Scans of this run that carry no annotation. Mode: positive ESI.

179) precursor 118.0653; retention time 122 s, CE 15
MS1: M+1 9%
90.0471|0.105
91.0549|0.773
118.0670|1.000

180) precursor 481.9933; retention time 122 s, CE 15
71.0683|0.521
84.0438|0.625
84.0810|0.494
95.0619|0.611
110.0601|0.599
110.0692|1.000
132.0757|0.429
139.0515|0.428
141.0649|0.572
146.0949|0.429
162.0575|0.390
166.0609|0.455
180.0752|0.455
205.0991|0.455
213.0841|0.963
231.0410|0.416
231.1130|0.950
244.0925|0.416
251.0414|0.455
256.1100|0.442
258.1088|0.429
279.1810|0.481
285.1668|0.664
297.1991|0.455
315.1389|0.689
327.0872|0.442
331.9486|0.442
333.1286|0.677
339.2024|0.507
381.7343|0.611
400.2231|0.533
411.1707|0.546
441.1418|0.442
444.3224|0.455
463.1306|0.768
470.3972|0.442

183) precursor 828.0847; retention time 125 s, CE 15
84.0812|0.528
129.1026|0.247
130.0496|0.193
153.1039|0.185
161.1982|0.305
205.0966|0.238
240.0943|0.243
249.0672|0.215
363.6879|0.210
375.8383|0.227
389.8006|0.185
626.0853|0.207
640.6431|0.218
669.6640|0.319
681.3444|0.324
712.3620|0.221
747.6669|0.310
769.5892|0.235
773.6526|0.249
773.7473|0.252
774.1378|0.286
788.9030|0.481
803.7767|0.232
803.8864|0.238
805.9363|0.257
811.8713|0.238
819.1907|0.213
819.4653|0.277
819.5020|0.252
820.8087|0.274
824.9219|0.266
825.2486|0.266
826.1733|0.383
826.4117|0.420
826.4402|0.244
828.0790|1.000

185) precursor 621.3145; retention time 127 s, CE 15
84.0435|0.820
85.0741|0.558
86.0984|0.574
115.0856|0.590
129.1046|0.951
144.0699|0.508
182.9423|0.688
220.9931|0.558
243.1187|0.541
245.0682|0.902
269.1679|0.902
277.1232|0.885
282.0007|0.590
323.1523|0.771
363.8504|1.000
373.1678|0.508
401.0969|0.606
407.1299|0.508
418.3586|0.705
437.9204|0.902
441.2378|0.623
450.2311|0.754
455.1913|0.574
498.1701|0.967
511.2355|0.656
526.1949|0.688
526.2769|0.606
547.2538|0.541
560.9330|0.606
571.1811|0.639
580.2413|0.590
584.9464|0.918
585.6324|0.836
595.1575|0.524
601.3216|0.508
618.6692|0.918

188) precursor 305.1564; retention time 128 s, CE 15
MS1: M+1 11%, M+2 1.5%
102.1252|0.006
177.0346|0.006
190.7686|0.005
198.9354|0.006
209.8726|0.014
227.9645|0.005
262.2573|0.007
305.1560|1.000

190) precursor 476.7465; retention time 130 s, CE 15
94.0529|0.712
110.0692|0.610
115.0862|0.407
123.9850|0.576
136.0729|0.559
137.0766|0.424
138.1029|1.000
155.0506|0.678
156.0768|0.441
168.0655|0.525
224.0882|0.593
228.0616|0.610
245.0775|0.712
246.7207|0.610
251.1501|0.407
257.1322|0.576
267.2959|0.424
299.0905|0.542
301.9159|0.424
302.8070|0.441
302.9345|0.831
317.0165|0.475
335.8291|0.475
353.1988|0.542
384.7638|0.508
393.2140|0.627
395.1058|0.475
411.6938|0.491
417.0067|0.593
417.1929|0.848
420.5160|0.576
434.0869|0.508
452.5137|0.475
457.9103|0.695
461.1539|0.593
468.7101|0.813

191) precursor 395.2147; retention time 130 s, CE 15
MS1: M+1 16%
108.0558|0.623
109.9840|0.434
129.1026|0.453
131.9661|0.509
134.9457|0.698
135.0244|0.490
141.8825|0.679
144.9684|0.434
166.1027|0.698
178.0643|0.623
181.1349|0.812
190.9131|0.715
194.9627|0.396
195.0879|0.528
196.0201|0.604
205.8746|0.490
207.2283|0.490
223.0047|0.434
223.0521|0.547
234.1341|0.623
249.1003|0.868
250.9980|0.434
251.0471|0.642
252.0722|0.490
263.9155|0.812
266.8793|0.528
269.1768|0.604
271.1652|0.434
274.8489|1.000
281.9269|0.566
326.1607|0.434
327.0845|0.490
332.0884|0.585
379.4085|0.547
381.0027|0.736
381.8307|0.773

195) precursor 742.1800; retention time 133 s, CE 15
110.0714|0.064
447.2250|0.091
557.9295|0.090
583.6127|0.135
621.9838|0.066
628.4293|0.067
664.0089|0.076
664.0917|0.097
682.9529|0.137
687.0936|0.136
693.3638|0.103
698.5486|0.108
700.9576|0.081
705.1652|0.161
705.5698|0.140
705.8306|0.073
706.3520|0.137
706.9307|0.098
708.3521|0.120
708.5432|0.114
708.7563|0.103
708.7798|0.074
708.9678|0.357
709.1680|0.215
709.5654|0.098
711.1616|0.072
712.9608|0.073
722.9364|0.125
731.5178|0.149
734.3990|0.094
735.9696|0.084
738.4860|0.114
738.7806|0.145
739.3887|0.118
740.3160|0.065
742.1752|1.000

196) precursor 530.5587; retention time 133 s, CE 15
119.0489|0.318
126.1098|0.329
136.0759|0.494
164.0300|0.471
169.0615|0.459
173.0803|0.341
182.1676|0.435
183.0803|0.365
199.1945|0.482
202.0906|0.869
203.0276|0.577
207.1244|0.318
210.1618|0.612
223.0716|0.376
236.9886|0.353
251.0878|0.400
284.7959|0.400
297.1477|0.424
302.1742|0.353
313.2631|0.529
322.1422|0.376
335.7821|0.529
348.0630|0.400
353.7809|0.329
354.1168|0.435
391.9316|0.565
402.1926|0.329
411.7651|0.376
435.2995|0.329
461.7411|0.424
463.9631|0.341
476.6969|0.400
478.2838|0.400
490.2403|0.329
496.2315|0.659
496.2572|1.000

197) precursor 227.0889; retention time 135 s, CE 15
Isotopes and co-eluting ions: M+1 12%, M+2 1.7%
72.9386|0.227
74.9378|0.189
87.9589|0.417
107.0602|0.278
107.9676|0.189
121.1056|0.518
123.0396|0.189
132.8998|0.198
132.9067|0.244
136.9897|0.316
138.1256|0.240
145.0744|0.442
148.9118|0.227
149.9046|0.921
150.9094|0.177
151.0383|0.227
156.0978|0.656
167.9153|1.000
167.9208|0.283
168.0791|0.240
169.0785|0.235
170.9250|0.189
171.8950|0.328
174.9357|0.227
183.0389|0.455
185.9774|0.240
189.8679|0.278
189.9382|0.240
198.0848|0.227
222.0054|0.278

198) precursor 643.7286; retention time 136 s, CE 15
110.0732|0.196
173.1300|0.175
175.1142|0.238
199.1105|0.308
243.1327|0.329
248.1062|0.301
269.9715|0.182
276.1690|0.308
283.0243|0.196
370.8323|0.168
378.9115|0.245
396.9024|0.175
411.2058|0.196
435.9701|0.203
439.9545|0.238
441.0453|0.210
450.9395|0.217
454.9688|0.210
464.2550|0.210
473.1455|0.287
475.2682|0.210
486.8346|0.287
488.2812|0.322
495.2591|0.182
496.2761|0.322
514.2025|0.217
535.3403|0.217
563.3412|0.273
577.7874|0.336
578.2490|0.189
579.2170|0.427
594.0225|0.287
610.2610|0.280
611.3035|0.231
620.3072|1.000
625.1661|0.203

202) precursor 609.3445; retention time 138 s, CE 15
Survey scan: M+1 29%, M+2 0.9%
115.1219|0.534
138.0661|0.543
166.0936|0.728
182.1278|0.622
197.1293|0.407
200.1387|0.388
209.0888|0.388
237.1365|0.534
283.1735|0.495
311.2067|0.641
347.7668|0.650
370.2392|0.447
371.0507|0.379
373.6753|0.379
395.2153|0.476
405.2840|0.543
422.6811|0.388
438.9699|0.437
454.1484|0.388
455.2683|0.417
457.7130|0.437
467.1841|0.602
471.2850|0.495
474.2170|0.573
502.5889|0.942
505.1393|0.573
510.3008|0.398
510.7997|0.815
518.8112|0.447
521.9442|0.408
524.4423|0.631
527.3810|0.660
550.8643|1.000
587.2730|0.437
588.6450|0.670
597.3729|0.612

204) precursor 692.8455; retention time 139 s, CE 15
71.0685|0.150
129.1033|0.173
160.1143|0.222
218.0995|0.118
267.1227|0.135
350.8737|0.130
368.0592|0.138
380.2651|0.138
499.8957|0.216
505.9102|0.135
511.9931|0.118
555.2700|0.151
562.8436|0.259
585.5518|0.124
589.8604|0.144
599.8033|0.204
604.9568|0.161
610.2403|0.155
622.6276|0.121
626.3553|0.334
630.3067|0.324
632.9774|0.204
636.5316|0.135
638.1990|0.504
640.9948|0.178
655.2997|0.124
657.6325|0.124
658.3104|0.219
664.6848|0.178
669.8233|0.118
671.2881|0.222
672.3317|0.294
684.3353|0.141
686.3240|0.121
688.6862|0.141
692.8428|1.000

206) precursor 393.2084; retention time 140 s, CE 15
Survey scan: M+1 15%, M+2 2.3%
393.2083|1.000

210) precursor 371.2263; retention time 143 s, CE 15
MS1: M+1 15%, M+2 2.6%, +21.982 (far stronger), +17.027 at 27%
89.0582|0.855
110.0714|0.385
112.0742|0.241
124.9432|0.205
125.9019|0.193
139.0862|0.193
140.8972|0.229
149.0582|0.313
151.9527|0.229
155.9762|0.325
166.0635|0.253
172.1090|0.217
173.8657|0.542
176.9955|0.361
177.8485|0.240
178.0794|0.301
195.9797|0.398
210.9268|0.277
220.0533|0.229
230.1631|0.217
241.1036|0.229
242.7377|0.289
249.1642|0.554
249.8322|0.410
259.1606|0.265
262.0800|0.374
265.8578|0.374
287.8506|0.253
288.8534|0.205
290.8539|0.229
300.1866|0.374
320.0670|0.265
332.7621|0.361
342.8838|0.470
354.1122|0.289
359.7474|1.000

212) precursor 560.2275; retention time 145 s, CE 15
63.0402|0.594
72.0816|0.495
84.0442|1.000
87.9586|0.505
114.8949|0.564
119.0386|0.574
120.0135|0.624
129.1017|0.535
140.0688|0.644
153.0663|0.505
171.0749|0.653
217.0802|0.535
243.1674|0.584
269.0854|0.762
291.0711|0.495
295.0775|0.525
322.1567|0.515
356.2890|0.664
384.8861|0.792
399.8879|0.544
406.1742|0.495
412.1891|0.515
414.6744|0.743
421.1580|0.940
438.0887|0.584
460.2378|0.544
465.8199|0.594
474.4299|0.564
482.1299|0.644
486.6930|0.485
495.2031|0.624
509.7086|0.525
527.5282|0.564
538.7082|0.525
550.9069|0.822
560.2293|0.863

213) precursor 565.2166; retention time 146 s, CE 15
100.0763|0.516
101.0724|0.387
125.0591|0.323
159.0765|0.484
169.0614|0.355
190.9725|0.484
217.1058|0.387
226.0412|0.419
226.1159|0.419
232.0440|0.473
256.0811|0.355
257.0543|0.333
257.9783|0.323
274.1026|0.516
289.0273|0.419
301.8210|0.645
341.1643|0.365
342.1454|0.462
344.7706|0.365
348.4065|0.323
367.1303|1.000
407.4476|0.452
415.0737|0.624
419.7554|0.495
425.9640|0.419
429.1922|0.538
439.1818|0.333
470.0131|0.495
472.4375|0.333
493.1978|0.366
493.2084|0.516
499.1280|0.387
505.7395|0.387
516.1706|0.538
537.1953|0.344
547.7194|0.462

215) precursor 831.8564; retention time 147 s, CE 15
197.2397|0.088
223.9310|0.170
226.1542|0.097
237.1360|0.071
290.1169|0.214
369.1894|0.130
435.4952|0.157
445.1766|0.099
460.9927|0.071
509.0898|0.086
517.7711|0.077
521.5627|0.163
529.0902|0.119
548.3229|0.084
548.5956|0.190
551.2594|0.155
565.8817|0.086
641.2846|0.229
641.6453|0.082
649.8598|0.071
651.8331|0.088
671.2544|0.071
703.4912|0.084
710.5497|0.082
721.3568|0.122
722.6168|0.130
740.3521|0.108
752.3770|0.113
753.4026|0.073
782.3993|0.071
784.3599|0.126
793.7869|0.080
796.1654|0.080
822.8381|0.117
824.2597|0.073
831.8506|1.000

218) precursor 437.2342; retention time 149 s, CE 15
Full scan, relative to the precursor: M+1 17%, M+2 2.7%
437.2344|1.000

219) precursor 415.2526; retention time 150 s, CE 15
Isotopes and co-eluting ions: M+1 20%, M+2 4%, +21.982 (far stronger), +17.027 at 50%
89.0583|1.000
89.0624|0.295
109.9729|0.162
129.0676|0.128
129.1005|0.122
133.0889|0.447
134.0570|0.122
134.0860|0.273
137.0596|0.151
170.0718|0.232
176.9025|0.151
186.9267|0.134
205.0694|0.308
209.9089|0.128
212.0916|0.145
213.8496|0.157
232.7519|0.331
234.0605|0.128
234.1605|0.209
243.0596|0.163
245.0902|0.128
250.1997|0.163
255.0599|0.134
262.8963|0.157
292.8111|0.203
298.9394|0.186
310.7994|0.122
315.7858|0.134
317.8034|0.151
329.8096|0.151
350.0261|0.203
360.1335|0.186
367.1721|0.192
377.7803|0.145
378.8251|0.139
399.2007|0.168

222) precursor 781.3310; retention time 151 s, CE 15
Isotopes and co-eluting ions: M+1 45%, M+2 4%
84.0434|0.193
132.0778|0.085
159.0875|0.066
216.9610|0.046
284.1211|0.058
284.2967|0.077
292.8071|0.054
441.2440|0.054
470.7389|0.048
471.2175|0.052
473.0396|0.068
500.7160|0.097
568.6226|0.112
578.2706|0.081
581.7996|0.046
598.6097|0.050
605.7621|0.048
606.6351|0.102
620.5217|0.141
624.7139|0.052
640.2784|0.064
648.8095|0.126
673.2992|0.137
682.9852|0.102
689.4046|0.085
722.3586|0.062
723.8262|0.110
726.3359|0.141
736.1401|0.068
740.2981|0.081
742.2324|0.083
748.7248|0.062
762.1745|0.048
765.7446|0.054
775.0684|0.073
781.3375|1.000

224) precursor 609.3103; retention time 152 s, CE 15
72.9862|0.409
84.0448|0.493
94.0597|0.390
112.0389|0.597
115.0878|0.403
120.0783|0.368
120.0821|0.689
129.1030|0.606
171.1152|0.656
172.1520|0.442
173.0945|0.480
223.9784|0.520
244.8160|0.396
248.1517|0.760
254.8035|0.571
266.2607|0.357
307.2102|0.468
339.6982|0.422
348.2520|0.377
355.0675|0.499
368.7488|0.461
459.2909|0.520
462.2361|0.416
474.2596|0.766
491.2775|0.448
497.4647|0.455
552.5481|0.403
555.1263|0.500
569.8218|0.370
572.5426|0.790
572.5507|0.355
572.8000|0.753
573.0390|1.000
573.0947|0.480
600.0581|0.721
609.3060|0.662

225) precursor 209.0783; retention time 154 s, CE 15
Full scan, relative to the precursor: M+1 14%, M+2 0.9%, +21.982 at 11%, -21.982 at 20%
81.9501|0.120
83.9649|0.124
91.0537|0.133
104.9415|0.120
105.0341|0.190
128.9574|0.102
132.9022|1.000
136.1102|0.330
140.9573|0.165
146.9884|0.102
149.9097|0.184
150.9134|0.603
155.0840|0.140
165.0702|0.190
165.1064|0.197
167.9172|0.159
168.9171|0.095
169.9043|0.108
170.9964|0.171
171.0793|0.171
209.0775|0.520

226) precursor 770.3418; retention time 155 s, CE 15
118.0873|0.520
144.0673|0.493
175.1075|0.373
209.0801|0.440
237.1261|0.360
271.1437|0.427
272.1307|0.427
273.0478|0.467
289.1500|0.933
300.0084|0.840
319.1257|0.373
338.1532|0.427
413.5048|0.360
438.1263|0.427
442.1140|0.347
451.0433|0.387
461.1461|0.560
498.8589|0.413
552.6617|0.440
588.9821|0.586
609.3915|0.680
629.7910|0.586
631.3156|0.347
633.6186|0.547
640.6492|0.733
646.2635|0.427
654.7828|0.547
663.2772|0.493
684.3013|0.787
729.9525|0.413
751.4365|0.667
752.3311|0.626
756.0026|0.867
761.8552|1.000
768.4454|0.600
770.3312|0.400

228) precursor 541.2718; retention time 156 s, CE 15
99.0901|0.083
145.0174|0.370
177.1134|0.096
189.0436|0.269
201.1077|0.077
207.0530|0.155
233.0703|0.494
234.0741|0.147
247.0158|0.101
293.0691|0.085
319.3129|0.067
342.1538|0.199
346.0096|0.124
347.1429|0.070
348.8578|0.067
357.2894|0.067
358.8459|0.067
364.0173|0.067
368.3963|0.070
376.9528|0.142
391.1630|0.080
404.1896|0.072
409.1779|0.093
424.2353|0.072
439.8130|0.080
453.1945|0.106
462.9025|0.072
472.7760|0.072
481.2486|0.074
482.2503|0.112
482.2636|0.158
483.1443|0.122
489.1464|0.072
497.2264|1.000
498.2280|0.261
534.8073|0.119

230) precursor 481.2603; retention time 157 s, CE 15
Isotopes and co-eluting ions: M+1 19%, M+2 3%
481.2602|1.000

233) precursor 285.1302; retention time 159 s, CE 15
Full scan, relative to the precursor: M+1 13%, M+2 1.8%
74.9386|0.082
98.9604|0.129
100.9301|0.134
117.9558|0.073
138.0302|0.181
139.8611|0.129
141.8966|0.065
150.9954|0.125
151.0582|0.065
152.8838|0.095
156.8875|0.095
167.8720|0.112
170.9154|0.224
171.8549|0.060
175.8673|0.194
175.9966|0.069
185.1325|0.129
187.9113|0.078
192.8751|0.108
194.8691|0.069
197.8758|0.103
198.9888|0.147
207.8752|0.095
209.8752|1.000
210.8718|0.095
211.8665|0.069
212.8696|0.099
212.8887|0.078
220.1573|0.108
226.1111|0.095
227.0817|0.138
227.8796|0.135
227.8857|0.111
233.9035|0.142
255.9288|0.108
260.7689|0.099

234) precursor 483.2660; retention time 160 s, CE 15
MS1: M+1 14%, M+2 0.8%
112.0894|0.229
114.0938|0.101
130.0903|0.239
140.0836|0.117
141.1027|0.122
180.0852|0.186
217.8440|0.138
242.9996|0.234
266.8961|0.085
273.8704|0.101
275.0021|0.186
275.7928|0.149
282.1840|0.144
284.9141|0.181
285.7077|0.144
294.8340|0.090
302.8828|0.144
316.7943|0.154
324.7686|0.149
325.8242|0.165
334.1533|0.181
336.7885|0.101
343.9753|0.144
346.9693|0.181
347.9164|0.165
356.8321|0.176
358.0707|0.160
367.7957|0.117
367.8051|0.101
382.7207|0.106
395.9113|0.149
402.7989|0.112
403.7964|0.144
429.6883|0.149
458.9796|0.356
483.2650|1.000

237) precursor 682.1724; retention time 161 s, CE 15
81.0723|0.518
195.0394|0.385
210.2344|0.375
234.9308|0.308
278.9649|0.356
321.0566|0.567
324.1176|0.452
344.1355|0.385
362.2016|0.375
384.8535|0.308
431.2694|0.443
431.2772|0.300
445.2503|0.567
459.2702|0.346
460.3533|0.336
481.9047|0.308
483.7440|0.471
506.5016|0.327
510.5306|0.452
539.0944|0.423
545.2407|0.442
545.2825|0.336
545.7980|0.336
558.9940|0.327
603.6282|0.308
614.3825|0.308
621.2817|0.317
627.4462|0.577
629.5349|0.481
636.6694|1.000
647.3250|0.346
652.5561|0.317
661.9756|0.510
669.8436|0.336
672.2589|0.394
677.1976|0.433

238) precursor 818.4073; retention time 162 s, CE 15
129.1054|0.382
156.0677|0.382
168.0637|0.489
177.0348|0.351
210.7893|0.372
342.3267|0.425
383.1346|0.531
383.2027|0.382
386.4717|0.393
391.8636|0.329
486.7375|0.924
544.7925|0.711
563.0268|0.361
615.1376|0.489
699.3111|0.584
710.6663|0.457
713.0374|0.457
720.7701|0.573
725.3610|0.839
742.0260|0.584
752.9770|0.414
769.1355|0.701
780.2000|0.701
781.4646|0.499
781.6287|0.425
793.0542|0.425
794.3080|0.436
809.3374|0.499
809.8279|0.839
811.3979|0.882
814.6218|0.510
814.7988|0.542
814.9984|0.945
815.2165|0.627
818.3973|0.694
818.4155|1.000

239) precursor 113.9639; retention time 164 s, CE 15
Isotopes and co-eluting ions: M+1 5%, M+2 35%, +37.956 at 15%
85.4372|1.000

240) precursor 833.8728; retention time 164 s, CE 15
129.0642|0.547
328.8331|0.293
367.9351|0.387
409.0117|0.747
420.2116|0.280
491.0278|0.360
493.2511|0.280
516.2578|0.200
525.7648|0.267
541.2124|0.307
552.5946|0.320
559.2393|0.573
581.1204|0.187
612.9817|0.827
614.3184|0.894
619.3495|0.213
633.3459|0.347
636.0728|0.387
642.5011|0.213
659.0878|0.213
673.2038|0.547
710.2472|0.800
712.8763|0.280
713.5302|0.547
714.9611|0.427
720.4940|0.240
721.3727|0.293
723.5775|0.200
748.7490|0.400
785.3715|0.227
788.3803|0.347
788.7227|0.613
793.2638|0.387
800.3922|1.000
806.3799|0.293
813.3624|0.200

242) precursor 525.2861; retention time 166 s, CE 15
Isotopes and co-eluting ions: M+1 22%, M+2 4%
525.2863|1.000

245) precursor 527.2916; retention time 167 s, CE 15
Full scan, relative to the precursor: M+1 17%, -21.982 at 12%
110.0726|0.011
112.0406|0.011
120.0803|0.012
157.1334|0.010
291.3245|0.028
305.8220|0.012
344.0262|0.012
351.7921|0.017
362.2614|0.009
362.6887|0.018
383.9906|0.012
396.4038|0.013
407.0890|0.009
414.0806|0.017
414.0983|0.023
426.7365|0.010
430.1506|0.016
437.2283|0.012
439.8204|0.019
443.7275|0.016
446.0207|0.010
461.4640|0.010
475.7975|0.013
527.2919|1.000

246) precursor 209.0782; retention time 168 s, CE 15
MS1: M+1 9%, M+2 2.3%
84.9607|0.315
110.9723|0.177
120.9544|1.000
130.9101|0.517
132.9037|0.528
133.0858|0.169
133.9814|0.360
134.8900|0.315
134.8992|0.169
138.9633|0.270
149.9059|0.854
150.9175|0.461
151.9021|0.303
169.9194|0.180
185.9243|0.225
190.9375|0.258
191.9373|0.236
193.8233|0.257

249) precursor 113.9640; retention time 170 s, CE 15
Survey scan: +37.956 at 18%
91.8042|1.000
112.2176|0.428

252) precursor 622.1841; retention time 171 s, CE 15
136.0737|0.289
162.0902|0.109
197.0602|0.111
270.2268|0.082
276.1131|0.092
297.1313|0.101
323.1322|0.084
326.8179|0.103
367.1263|0.105
434.6555|0.227
443.6634|0.095
483.1291|0.107
483.1530|0.090
487.6646|0.086
489.1765|0.095
501.1863|0.116
513.0216|0.090
515.1863|0.116
537.6816|0.127
545.9424|0.120
546.6870|0.164
547.1927|0.095
547.7860|0.107
563.2740|0.084
573.1951|0.120
573.6998|0.198
581.7026|0.101
582.1991|0.288
582.2142|0.515
582.6915|0.114
582.7092|0.680
583.7159|0.156
584.1985|0.088
585.2137|1.000
585.7127|0.483
620.6476|0.193

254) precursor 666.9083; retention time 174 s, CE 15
57.0415|0.488
86.0848|0.775
110.0730|0.891
113.0726|0.763
123.0994|0.625
148.0394|0.488
173.1237|0.587
176.1619|0.513
190.7712|0.900
203.8382|0.625
219.2798|0.450
253.7986|0.688
266.2571|0.562
274.8812|0.688
289.8528|0.475
341.0286|0.475
343.1142|0.638
356.8294|0.550
386.0188|0.462
389.0435|0.688
394.8075|0.488
447.1894|0.638
489.3801|1.000
521.7495|0.663
533.3792|0.650
537.2307|0.712
570.1013|0.550
592.5264|0.550
603.8173|0.500
606.0434|0.650
607.2740|0.612
626.8141|0.562
632.6718|0.850
638.6447|0.513
639.1996|0.750
659.7905|0.650

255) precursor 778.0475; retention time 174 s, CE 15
102.0563|0.490
120.0804|0.469
141.0669|0.479
155.0833|0.458
218.1161|0.417
251.1016|0.458
338.7241|0.417
386.8240|0.427
421.0974|0.385
422.4365|0.667
441.7482|0.365
455.5242|0.458
461.8709|0.469
482.7677|0.438
491.8687|0.417
505.8049|0.604
507.2324|0.688
508.1956|0.510
542.3272|0.375
547.1333|0.375
587.2770|0.562
612.6530|0.552
628.7894|0.708
649.6178|0.938
670.3555|0.510
678.1605|1.000
691.7925|0.385
691.8625|0.458
700.6710|0.438
706.8086|0.552
707.4858|0.406
709.0980|0.552
724.3564|0.469
736.0322|0.542
739.0385|0.719
745.3298|0.406

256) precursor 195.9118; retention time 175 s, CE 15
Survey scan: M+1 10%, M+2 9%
72.9381|1.000
108.0536|0.806
112.0737|0.537
115.9650|0.328
117.0709|0.209
120.9512|0.247
128.9734|0.296
138.9638|0.791
149.8950|0.239
154.9081|0.433
158.9703|0.418

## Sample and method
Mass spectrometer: Waters SYNAPT G2-S
